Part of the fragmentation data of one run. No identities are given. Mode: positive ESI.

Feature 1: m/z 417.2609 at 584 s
89.1145 14, 107.0879 16, 109.1044 20, 121.0980 16, 135.1151 15, 147.1245 16, 159.1198 20, 163.1465 19, 175.1117 12, 201.1694 18, 215.1802 21, 243.2096 15, 315.2305 23, 323.2709 14, 341.2852 29, 356.2969 13, 357.2400 19, 357.2798 19, 359.2922 26, 415.2432 16, 415.3044 15, 417.2604 100

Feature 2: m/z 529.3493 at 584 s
109.0949 13, 147.1163 23, 159.0770 13, 191.1083 13, 194.1180 20, 215.1790 13, 218.2015 14, 223.1280 15, 223.1682 26, 225.1830 18, 250.1678 14, 252.1177 14, 311.1780 15, 321.2422 21, 335.1676 13, 339.2856 14, 341.2921 13, 379.2758 20, 387.6525 15, 413.2497 14, 527.3306 41, 529.3460 100

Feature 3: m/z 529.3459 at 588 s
109.0991 21, 126.0907 15, 133.1002 20, 138.1044 16, 149.0952 15, 194.0986 16, 204.0655 17, 229.1894 20, 235.1308 21, 291.2444 16, 307.1904 29, 317.2043 16, 337.2067 17, 368.3216 20, 373.3096 17, 388.2672 17, 415.2483 19, 475.3943 17, 511.3464 20, 526.3185 15, 527.3339 35, 529.3440 100

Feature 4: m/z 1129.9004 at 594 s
149.1322 3, 163.1469 2, 169.1223 3, 177.1630 3, 191.1791 2, 195.1375 4, 209.1534 3, 223.1688 3, 237.1841 2, 245.2254 2, 249.1834 3, 263.1998 2, 277.2154 2, 323.2724 4, 341.2832 13, 342.2869 4, 359.2949 100, 360.2975 27, 361.2988 3

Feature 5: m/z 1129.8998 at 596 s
135.1164 3, 149.1315 4, 151.1479 2, 163.1465 4, 177.1632 4, 191.1786 2, 195.1371 5, 205.1960 2, 209.1531 3, 223.1680 4, 235.1666 2, 237.1859 2, 245.2250 4, 249.1836 3, 263.2002 3, 277.2152 2, 323.2731 7, 341.2832 17, 342.2863 4, 359.2940 100, 360.2975 26, 361.2987 4

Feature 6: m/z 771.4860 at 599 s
122.0678 5, 123.1198 6, 136.0612 6, 279.0909 6, 282.1843 7, 351.2493 5, 365.6965 6, 367.0739 5, 374.7685 7, 397.3560 5, 399.2846 10, 410.1969 6, 433.2513 7, 473.3087 5, 475.2624 6, 480.3396 8, 489.2591 5, 517.2690 6, 644.4308 6, 655.3610 6, 755.5173 8, 771.4861 100

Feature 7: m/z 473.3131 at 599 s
109.1009 12, 125.0982 8, 126.0930 8, 135.1123 12, 136.0134 17, 149.0986 11, 149.1288 10, 152.0545 8, 153.0407 100, 154.0187 8, 165.0906 10, 177.1592 10, 248.1788 8, 267.1863 8, 273.1242 9, 287.2219 9, 413.2110 11, 414.2247 9, 431.2221 8, 451.2771 9, 471.3453 14, 473.3133 14

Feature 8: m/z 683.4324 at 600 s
114.0709 7, 131.0968 6, 199.0762 6, 201.1711 6, 231.0341 6, 246.2036 6, 249.1911 6, 266.0276 6, 293.1841 6, 293.2154 6, 338.0940 6, 351.2521 9, 375.2482 7, 385.2612 7, 386.2060 6, 397.6887 6, 407.2835 7, 431.3526 6, 482.9263 6, 645.3189 7, 681.4777 6, 683.4348 100

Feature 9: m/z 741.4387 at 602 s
100.9463 3, 117.0538 3, 141.0941 3, 155.0687 3, 168.0731 3, 170.1047 3, 225.8098 3, 230.1255 3, 282.0572 3, 319.2204 4, 341.1048 3, 359.2889 3, 391.2443 3, 433.2678 4, 441.2922 3, 587.9005 3, 683.4295 3, 700.7101 3, 738.3729 4, 739.2308 3, 739.4901 4, 741.4374 100

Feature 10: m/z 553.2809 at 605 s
121.0991 7, 135.1163 7, 180.1059 6, 221.1556 6, 240.1131 6, 249.1863 6, 268.1913 6, 277.2194 10, 291.2006 6, 302.1373 7, 319.2188 6, 348.0863 6, 390.2873 6, 435.2173 6, 453.2674 7, 467.2420 7, 499.3749 6, 509.2552 14, 526.2915 8, 551.2618 6, 551.3555 66, 553.2814 100

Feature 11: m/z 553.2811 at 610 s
109.1032 5, 140.0676 6, 147.1130 3, 249.1789 3, 312.0789 3, 343.2605 4, 371.2309 3, 421.2107 3, 431.2437 3, 449.2645 3, 453.2639 3, 465.2237 5, 509.2509 9, 510.2567 8, 524.2405 3, 525.2813 7, 535.2749 4, 536.2719 3, 548.3273 3, 550.3937 4, 551.3551 13, 553.2786 100

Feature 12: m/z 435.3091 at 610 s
135.1145 6, 140.0686 13, 155.0886 6, 157.1036 7, 161.1313 9, 171.1199 6, 189.1692 10, 191.1057 9, 201.1635 11, 211.0932 6, 225.1609 9, 245.2376 6, 254.1949 8, 255.2116 10, 275.2388 8, 283.2537 8, 289.2167 9, 291.1326 7, 377.2598 6, 392.3334 6, 418.3561 6, 435.3055 100

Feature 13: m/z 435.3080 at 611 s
59.9344 10, 93.0718 14, 105.0698 17, 109.0991 10, 121.0998 12, 123.1147 16, 126.0997 10, 135.1175 11, 140.0688 11, 152.0686 12, 161.1329 23, 165.0908 10, 165.1320 10, 191.1067 13, 203.1826 13, 205.1277 10, 213.1650 14, 253.1900 22, 289.2154 12, 355.1907 11, 433.2542 11, 435.3065 100

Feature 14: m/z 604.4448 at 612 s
51.0526 4, 95.0907 4, 126.0917 8, 174.1023 5, 180.1022 12, 247.2050 6, 277.1416 4, 292.2360 5, 309.2023 5, 319.2214 5, 348.2990 4, 351.2434 4, 375.2943 4, 418.3308 6, 478.3539 8, 479.3622 100, 480.3639 48, 481.3619 12, 506.4052 5, 512.3799 4, 602.4254 4, 604.4476 51

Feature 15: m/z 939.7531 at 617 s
339.2206 20, 340.2238 5, 357.2316 35, 358.2341 9, 375.2417 15, 376.2443 4, 639.4877 100, 640.4903 37, 641.4939 9

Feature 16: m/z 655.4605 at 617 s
271.0842 2, 299.1152 3, 335.1727 5, 336.1829 5, 337.1821 88, 338.1860 15, 339.1830 4, 340.1827 2, 351.2511 18, 352.2549 23, 353.1942 9, 353.2570 6, 354.1956 5, 355.1927 100, 356.1964 28, 357.1991 9, 373.2034 8, 374.1986 2, 637.4452 3, 653.3829 4, 653.4449 3, 655.4607 7

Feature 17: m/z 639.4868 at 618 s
99.0462 4, 182.0633 4, 283.2649 4, 303.2663 4, 321.2099 32, 322.2132 4, 323.2555 76, 324.2570 15, 337.1348 4, 337.1977 5, 337.2704 100, 338.2741 19, 339.0488 5, 339.2194 89, 340.2256 23, 357.2311 97, 358.2366 26, 359.2646 4, 375.2438 20, 376.2483 8, 637.3916 4, 639.4857 21

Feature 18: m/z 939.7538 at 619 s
339.2216 23, 340.2229 4, 357.2315 36, 358.2340 8, 375.2423 14, 376.2461 3, 639.4874 100, 640.4913 33, 641.4915 8

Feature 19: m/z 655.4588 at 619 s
185.0081 3, 215.0570 3, 299.1162 3, 323.2553 3, 324.2576 4, 327.2299 4, 335.1715 8, 336.1785 3, 337.1824 72, 338.1854 16, 339.1853 5, 351.2502 22, 352.2542 19, 353.1863 7, 353.2564 4, 354.1944 4, 355.1925 100, 356.1960 21, 357.1963 6, 373.2019 3, 653.3942 4, 655.4603 7

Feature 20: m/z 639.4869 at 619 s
135.0562 5, 151.0507 4, 321.2093 18, 322.2126 5, 323.2550 28, 323.3092 4, 324.2573 9, 337.2054 6, 337.2709 60, 338.2728 20, 339.2198 78, 340.2230 16, 341.2123 5, 357.2306 100, 358.2328 18, 359.2349 5, 375.2434 31, 376.2415 7, 377.2447 4, 455.3278 5, 637.3808 10, 639.4892 16

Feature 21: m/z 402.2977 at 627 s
115.0327 4, 131.0810 4, 133.1025 5, 135.0939 4, 149.1343 4, 158.1060 6, 172.0914 5, 177.1264 4, 178.1676 4, 201.1620 4, 215.1822 4, 243.1351 5, 285.1675 4, 302.0526 4, 310.3025 4, 311.2732 5, 319.3062 4, 339.2216 4, 372.2027 4, 375.0651 4, 384.1077 4, 402.2979 100

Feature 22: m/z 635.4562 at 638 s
121.0996 5, 141.1255 6, 147.1167 7, 287.2787 6, 299.2578 19, 321.2389 87, 322.2416 22, 323.2422 6, 335.1671 6, 336.1231 6, 336.2543 5, 337.2047 56, 337.2715 11, 338.2102 20, 339.2127 9, 355.2145 100, 356.2189 27, 371.1781 6, 373.2258 65, 374.2283 10, 633.4058 7, 635.4528 42

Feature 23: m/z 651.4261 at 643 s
180.0962 7, 304.2578 11, 321.2366 34, 322.2447 16, 337.2007 6, 350.2632 21, 351.1661 10, 351.1888 9, 351.2593 6, 351.2704 9, 352.1680 7, 353.1784 43, 354.1829 10, 355.1778 14, 355.2150 13, 357.2840 6, 369.1936 14, 370.1984 8, 371.1862 100, 372.1909 12, 373.1862 18, 651.4315 12

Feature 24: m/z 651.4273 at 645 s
163.1467 10, 203.0192 8, 297.0977 8, 321.2409 34, 321.2802 8, 322.2412 17, 327.2304 10, 350.2580 14, 351.1928 14, 351.2487 8, 352.1677 9, 353.1758 69, 354.1851 21, 358.2427 9, 369.1809 15, 371.1875 100, 372.1872 23, 373.1934 8, 388.1813 8, 389.2025 8, 649.4612 16, 651.4299 18

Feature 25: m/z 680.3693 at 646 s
165.0639 38, 321.2399 54, 322.2442 31, 323.2441 38, 327.2284 36, 343.2201 100, 344.2217 27, 345.2030 50, 356.2184 26, 358.2615 35, 358.7639 27, 359.2597 35, 361.2695 35, 369.2437 20, 371.1840 21, 377.2303 26, 377.2673 24, 378.2358 22, 378.2675 27, 379.2751 35, 677.4281 29, 680.3725 79

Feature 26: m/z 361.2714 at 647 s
98.9756 19, 99.0046 11, 122.1204 14, 149.0928 12, 159.1121 14, 164.9797 11, 168.1158 12, 170.1125 12, 172.8116 12, 181.1166 12, 189.1186 11, 189.1651 13, 198.1249 35, 211.1076 16, 213.1602 11, 221.1388 13, 259.2121 13, 268.2982 30, 268.8262 11, 323.2569 14, 349.2440 12, 361.2704 100

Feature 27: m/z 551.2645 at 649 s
130.0837 5, 145.1006 7, 193.0036 5, 210.1188 6, 238.1354 5, 277.2123 5, 279.2453 5, 321.2766 7, 322.2365 6, 377.2379 8, 395.2191 7, 450.2368 5, 451.2486 15, 479.2871 5, 495.2736 13, 522.2990 5, 523.2673 53, 524.2705 9, 536.2394 18, 538.2604 5, 549.3726 7, 551.2648 100

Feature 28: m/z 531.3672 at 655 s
50.0393 14, 105.0697 13, 123.0933 15, 141.0682 14, 143.0845 13, 151.1215 16, 163.1543 13, 192.0990 13, 204.1082 15, 227.0632 14, 281.1727 19, 333.1833 16, 378.7539 14, 388.2478 14, 393.2040 14, 404.3390 14, 405.3564 17, 406.3471 24, 481.3725 16, 513.3610 14, 529.3467 19, 531.3615 100

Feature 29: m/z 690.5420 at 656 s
172.1095 6, 175.1451 5, 251.1121 5, 257.1484 7, 299.2604 4, 335.2543 4, 337.1385 4, 344.3286 4, 349.2352 4, 351.2456 9, 353.2610 6, 355.2178 5, 361.2736 8, 364.2890 4, 377.2635 10, 407.7608 4, 672.5438 4, 673.5345 8, 674.5477 5, 687.4587 4, 688.5379 5, 690.5439 100

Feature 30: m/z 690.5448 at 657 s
111.0784 3, 124.0802 4, 133.0431 3, 333.2388 4, 335.1230 4, 335.1671 3, 336.2582 5, 349.2401 6, 350.2756 5, 358.2616 6, 361.2696 7, 362.2727 7, 363.2715 4, 371.1917 5, 377.2705 8, 378.2581 4, 401.0773 3, 645.9556 3, 672.5435 8, 672.6749 3, 688.5385 5, 690.5461 100

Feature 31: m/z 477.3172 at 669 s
112.0125 11, 121.0990 11, 132.0811 11, 133.1020 11, 135.0790 11, 140.0690 12, 149.0929 22, 162.0314 11, 165.0538 11, 165.1585 15, 177.1633 12, 187.9724 11, 195.9753 11, 226.1715 12, 234.1840 12, 252.1210 12, 273.1685 12, 320.2246 12, 367.2261 11, 372.2599 11, 434.3261 11, 477.3170 100

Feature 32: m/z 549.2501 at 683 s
135.8711 4, 140.0671 8, 159.1147 8, 276.0936 3, 332.2098 3, 364.6974 3, 420.2281 5, 421.1548 4, 421.2391 4, 422.2480 3, 433.2047 6, 446.2041 3, 451.9496 3, 461.1972 6, 475.2083 3, 479.8386 3, 493.2550 4, 493.3167 4, 521.2553 35, 522.2610 13, 523.2575 4, 549.2487 100

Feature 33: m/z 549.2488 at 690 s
167.1391 10, 168.1013 8, 361.2362 9, 421.2392 16, 423.2500 12, 424.2635 8, 433.2021 9, 435.2166 9, 449.2348 13, 462.8879 9, 463.2072 31, 475.2112 10, 493.2576 16, 495.2744 27, 496.2654 14, 505.2643 13, 521.2565 38, 522.2563 35, 523.2701 83, 524.2714 19, 533.2520 11, 549.2495 100

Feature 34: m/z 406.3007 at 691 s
110.0750 17, 133.0660 18, 143.1082 18, 173.1593 15, 199.1519 18, 209.0479 15, 214.1946 15, 217.1781 16, 252.1178 19, 277.1482 17, 304.0139 15, 307.1380 17, 309.0953 16, 345.2438 16, 345.2797 26, 346.2773 18, 346.3379 16, 351.0704 17, 372.2468 16, 375.2228 18, 387.8249 17, 406.2974 100

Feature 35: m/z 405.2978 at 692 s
111.0490 8, 121.0247 7, 124.0855 7, 133.1210 9, 135.1168 7, 135.9246 7, 149.0225 7, 149.1341 8, 157.0205 8, 163.1492 8, 172.0912 8, 177.0919 8, 214.0551 9, 217.1605 7, 257.0910 7, 270.0826 7, 308.9591 7, 321.2055 9, 341.2335 7, 345.2818 11, 403.2782 10, 405.2962 100

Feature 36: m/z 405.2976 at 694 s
119.9751 11, 128.1076 9, 129.0703 9, 138.0368 11, 150.0287 9, 151.0775 9, 153.0187 9, 159.0044 11, 161.0915 9, 162.0896 9, 165.1253 9, 180.0615 11, 199.0986 9, 216.0313 9, 217.1810 9, 228.1368 9, 242.1286 10, 339.2192 9, 342.2477 10, 343.2137 9, 358.2163 12, 405.2979 100

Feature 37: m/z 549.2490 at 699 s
126.0931 4, 168.1068 5, 201.0613 4, 205.1966 5, 222.1392 4, 298.2919 3, 304.3507 4, 449.2670 5, 461.1891 4, 462.1990 4, 463.2074 4, 463.2517 4, 490.2330 7, 520.2055 4, 521.2501 9, 522.2588 4, 523.2682 8, 524.2791 4, 529.3997 4, 546.3808 4, 547.3999 4, 549.2503 100

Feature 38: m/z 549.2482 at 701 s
115.0731 6, 125.0817 6, 125.0973 6, 199.1296 6, 212.0851 6, 221.1892 6, 287.0232 6, 327.2201 8, 385.2224 6, 448.2641 7, 469.5448 6, 490.2328 6, 491.2420 12, 493.2562 9, 521.2575 13, 522.2553 8, 523.2736 30, 523.3433 8, 524.2778 7, 533.8189 6, 547.3831 6, 549.2508 100

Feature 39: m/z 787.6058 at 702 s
216.1677 2, 351.2455 2, 401.2586 2, 402.2637 4, 405.2968 100, 405.3641 3, 406.2995 34, 407.3016 13, 416.1643 2, 484.2356 3, 522.5942 3

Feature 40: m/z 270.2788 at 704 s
93.0756 16, 103.1228 12, 121.0975 22, 123.1219 12, 130.1199 15, 133.0987 22, 133.9744 12, 142.0756 22, 145.1046 20, 148.9738 13, 159.0819 13, 161.0965 12, 169.1028 12, 179.1024 12, 185.1243 12, 189.1225 12, 201.1626 15, 202.0939 14, 226.0488 12, 252.2691 12, 258.1971 30, 270.2792 100

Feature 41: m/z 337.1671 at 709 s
95.0858 20, 131.0010 27, 139.0087 22, 140.9851 49, 164.9947 27, 167.0114 33, 169.0148 23, 172.9880 25, 174.9890 42, 179.0116 25, 181.0540 31, 184.9832 51, 185.0092 27, 189.0059 100, 191.0059 26, 191.0379 22, 193.0266 22, 199.0008 42, 199.0268 20, 203.0187 26, 225.0377 31, 239.0561 24

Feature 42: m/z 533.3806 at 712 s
95.0847 7, 97.1033 7, 123.1199 7, 183.1528 8, 197.1319 7, 221.1952 8, 239.1563 8, 251.2121 8, 257.2283 7, 277.1220 7, 281.1729 28, 283.1864 7, 304.7150 7, 310.2101 14, 311.2195 17, 325.2043 8, 363.1695 7, 437.2797 8, 507.2399 10, 509.2874 9, 531.3606 14, 533.3797 100

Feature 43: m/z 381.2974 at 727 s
98.9849 42, 105.0352 36, 105.0779 36, 106.0705 35, 119.0884 36, 135.1151 37, 145.0026 42, 185.1353 39, 195.1054 34, 199.0258 54, 206.1181 37, 214.2516 91, 216.8971 34, 233.1267 36, 260.8143 36, 263.1082 35, 294.2137 34, 328.2871 37, 345.2625 37, 347.2154 34, 379.0907 57, 381.2934 100

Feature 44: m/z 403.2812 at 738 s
100.0656 11, 109.0697 10, 109.1002 9, 113.0576 10, 114.9282 9, 120.0793 13, 121.0990 10, 137.0588 100, 138.0618 24, 151.0734 19, 163.0761 21, 177.0915 43, 178.0924 13, 180.9777 9, 181.1221 11, 191.1111 22, 204.0345 9, 240.0855 10, 334.1766 9, 401.1372 10, 401.3079 14, 403.2764 10

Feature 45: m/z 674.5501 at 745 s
108.0883 3, 132.1025 2, 180.0977 4, 194.0850 2, 259.1427 3, 284.0322 2, 305.2633 2, 321.2336 3, 371.1295 2, 379.2792 2, 387.6529 2, 424.3240 3, 433.0226 2, 442.3265 3, 457.3452 3, 557.2397 3, 617.5395 4, 656.5440 5, 657.5494 3, 659.5566 2, 671.4940 4, 674.5508 100

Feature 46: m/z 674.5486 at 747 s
109.1012 3, 115.0752 3, 155.1035 3, 163.1187 3, 208.1033 3, 231.1671 2, 233.1964 3, 293.1760 2, 321.2439 3, 351.2355 2, 351.2808 3, 379.2849 3, 419.2520 3, 531.3692 3, 556.5032 3, 635.3950 3, 656.5414 3, 671.4858 3, 672.4379 4, 672.5004 2, 672.5739 4, 674.5488 100

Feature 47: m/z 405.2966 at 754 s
74.0854 10, 105.9804 8, 106.0643 7, 111.0845 7, 122.1050 7, 125.0238 7, 135.1192 8, 147.0851 8, 147.1140 7, 155.0044 11, 228.1757 7, 259.0931 7, 276.1463 8, 280.1010 8, 302.2767 7, 339.2225 22, 357.2362 8, 360.3225 35, 361.3257 22, 372.3248 7, 403.2797 7, 405.2969 100

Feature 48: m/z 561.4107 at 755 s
121.0998 16, 135.1182 24, 163.1465 12, 211.1480 12, 230.9373 12, 263.1595 11, 265.2498 41, 281.1717 12, 309.2002 20, 311.2178 49, 312.2259 14, 313.0287 11, 337.2330 44, 338.2338 12, 339.1582 11, 339.2498 25, 340.2503 14, 423.2989 12, 525.4152 11, 529.4988 12, 559.3937 25, 561.4108 100

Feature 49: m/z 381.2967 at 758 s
97.0719 29, 114.0894 24, 130.9994 52, 132.9932 44, 140.9957 36, 144.9951 31, 154.9979 27, 155.0146 30, 156.9780 40, 167.0360 41, 170.9966 56, 171.0327 33, 174.9892 71, 181.0518 79, 184.9836 41, 185.0094 78, 189.0046 100, 190.9982 45, 195.0657 31, 199.0030 47, 199.0246 51, 338.3433 29

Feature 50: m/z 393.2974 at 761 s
134.0561 12, 138.0905 11, 144.0037 11, 147.1165 20, 152.9917 11, 156.0953 11, 160.9780 12, 165.0287 13, 170.9926 15, 181.0592 12, 189.0023 14, 211.0701 12, 221.0797 11, 269.8311 11, 275.1103 11, 282.1375 12, 300.0003 12, 313.1611 15, 326.1799 11, 327.1776 12, 349.2423 19, 393.2966 100

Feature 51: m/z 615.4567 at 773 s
105.0784 12, 107.0883 12, 119.0819 13, 120.0813 12, 157.1001 12, 193.1969 12, 220.0582 11, 293.1812 12, 294.1930 11, 301.8035 12, 334.2041 14, 337.1223 20, 337.2866 12, 357.2725 12, 373.9260 12, 386.3036 12, 427.3268 12, 595.4529 12, 613.4370 36, 613.4844 16, 613.5671 13, 615.4570 100

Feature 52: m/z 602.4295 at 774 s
149.0419 13, 180.1026 12, 215.1149 14, 217.1224 13, 222.1598 13, 228.1788 14, 275.1927 12, 301.1535 26, 302.1585 14, 302.2817 19, 314.2855 14, 315.0471 13, 327.2263 26, 341.2922 12, 395.2568 14, 404.8958 12, 435.3356 27, 481.3813 14, 582.5217 14, 600.4790 21, 600.5347 50, 602.4298 100

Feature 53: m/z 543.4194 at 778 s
149.1365 12, 156.1027 12, 166.0589 11, 177.1647 12, 184.0684 12, 201.1231 11, 211.0960 11, 236.1286 11, 261.9293 12, 295.1847 12, 357.2613 11, 384.3234 12, 385.1870 11, 438.2369 11, 466.3882 11, 474.3722 11, 482.3716 11, 498.4422 12, 526.3133 12, 541.3817 15, 541.4763 12, 543.4163 100

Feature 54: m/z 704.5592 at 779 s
121.1012 11, 134.9967 11, 142.9679 12, 149.1340 11, 231.8354 11, 254.2051 14, 293.2629 11, 305.1876 11, 357.3026 11, 386.2332 12, 393.1589 11, 407.3145 14, 408.3206 12, 423.3038 21, 530.8879 12, 535.5171 13, 588.5192 12, 606.5388 16, 644.5394 30, 645.5436 12, 702.5473 22, 704.5585 100

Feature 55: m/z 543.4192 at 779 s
123.0448 12, 141.0682 11, 145.0934 11, 147.0417 10, 147.0851 12, 173.1305 11, 180.1281 13, 189.1323 10, 190.1095 11, 216.0692 10, 218.0577 11, 229.1586 10, 297.1986 12, 314.3212 12, 353.1703 13, 370.0463 14, 373.1898 14, 378.3284 11, 437.1183 12, 518.4221 10, 541.3829 20, 543.4211 100

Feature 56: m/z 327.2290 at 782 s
95.0839 13, 109.0976 12, 123.0777 7, 167.9970 7, 172.9892 8, 173.1382 9, 180.0826 8, 192.8746 13, 202.8665 7, 204.8811 9, 210.8872 13, 215.2225 7, 219.1390 7, 222.8635 10, 230.1434 9, 233.8966 13, 235.8882 7, 239.1035 8, 247.2399 8, 265.1688 8, 285.2778 11, 327.2301 100

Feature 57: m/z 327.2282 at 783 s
107.0852 8, 115.9660 8, 121.0727 9, 144.0966 9, 149.0709 8, 149.0976 8, 153.1489 8, 161.1393 12, 187.1174 8, 192.0051 10, 201.1935 8, 202.8800 11, 211.0468 8, 220.8701 15, 224.1550 8, 230.8630 10, 232.8654 8, 256.2628 8, 265.8815 8, 278.2477 9, 317.1779 8, 327.2285 100

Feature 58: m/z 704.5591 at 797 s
129.0925 5, 133.1003 5, 167.1030 5, 187.1120 5, 191.1825 9, 207.1199 9, 219.2156 5, 245.2261 7, 307.2214 5, 325.2182 5, 351.2490 5, 515.3849 5, 602.5280 12, 603.5298 5, 611.0261 6, 639.3940 5, 644.5389 36, 645.5407 15, 665.5385 6, 685.5834 6, 702.5469 20, 704.5635 100

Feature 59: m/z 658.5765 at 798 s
102.0553 38, 135.0798 19, 137.1306 14, 208.0991 14, 236.2384 16, 303.2700 37, 320.2918 14, 338.3114 14, 380.3149 100, 380.3653 15, 381.3183 42, 417.7432 14, 467.2988 14, 563.5131 22, 564.5234 23, 619.4359 21, 620.4387 23, 640.5758 15, 655.5394 16, 655.5861 15, 656.5568 36, 658.5756 44

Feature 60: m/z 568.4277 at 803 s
105.0684 29, 131.0837 26, 133.0995 22, 145.1013 63, 157.0992 48, 159.1163 37, 160.1206 23, 169.0993 22, 171.1160 25, 183.1179 38, 185.1315 27, 191.1420 26, 196.1282 22, 197.1304 40, 209.1331 39, 210.1387 23, 225.1621 21, 264.2677 100, 265.2694 32, 323.2304 24, 338.2608 21, 568.4243 31

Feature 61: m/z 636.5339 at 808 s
102.0537 6, 135.1607 5, 173.1436 5, 177.1182 6, 284.8192 6, 305.2804 5, 322.9960 6, 335.2999 7, 339.1911 5, 343.2227 6, 349.2863 6, 358.9689 6, 440.3365 5, 520.3245 5, 576.5043 7, 601.5188 9, 618.5242 16, 619.5335 7, 634.3846 7, 634.4383 8, 634.5089 6, 636.5317 100

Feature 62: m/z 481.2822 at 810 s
98.9729 10, 107.0903 9, 111.0804 10, 122.0326 9, 135.0775 10, 200.8610 9, 266.7120 9, 293.1336 11, 294.2304 9, 304.2672 9, 304.7528 12, 332.3329 9, 341.2297 11, 383.2039 9, 430.3622 11, 432.3562 12, 437.3635 10, 438.2951 10, 451.2904 11, 465.2041 9, 479.3236 9, 481.2827 100

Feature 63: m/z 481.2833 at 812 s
130.0632 9, 131.0854 10, 153.0604 10, 186.0206 10, 209.1194 11, 210.0172 9, 220.1247 16, 225.0577 9, 246.9807 9, 252.1777 11, 253.1129 10, 298.1061 9, 344.2729 9, 351.2267 9, 359.2223 13, 367.0773 9, 408.1057 9, 421.8646 10, 425.7561 10, 435.2417 10, 466.4413 9, 481.2828 100

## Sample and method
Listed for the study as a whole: Homo sapiens, Rattus norvegicus
Acquired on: maXis
Preparation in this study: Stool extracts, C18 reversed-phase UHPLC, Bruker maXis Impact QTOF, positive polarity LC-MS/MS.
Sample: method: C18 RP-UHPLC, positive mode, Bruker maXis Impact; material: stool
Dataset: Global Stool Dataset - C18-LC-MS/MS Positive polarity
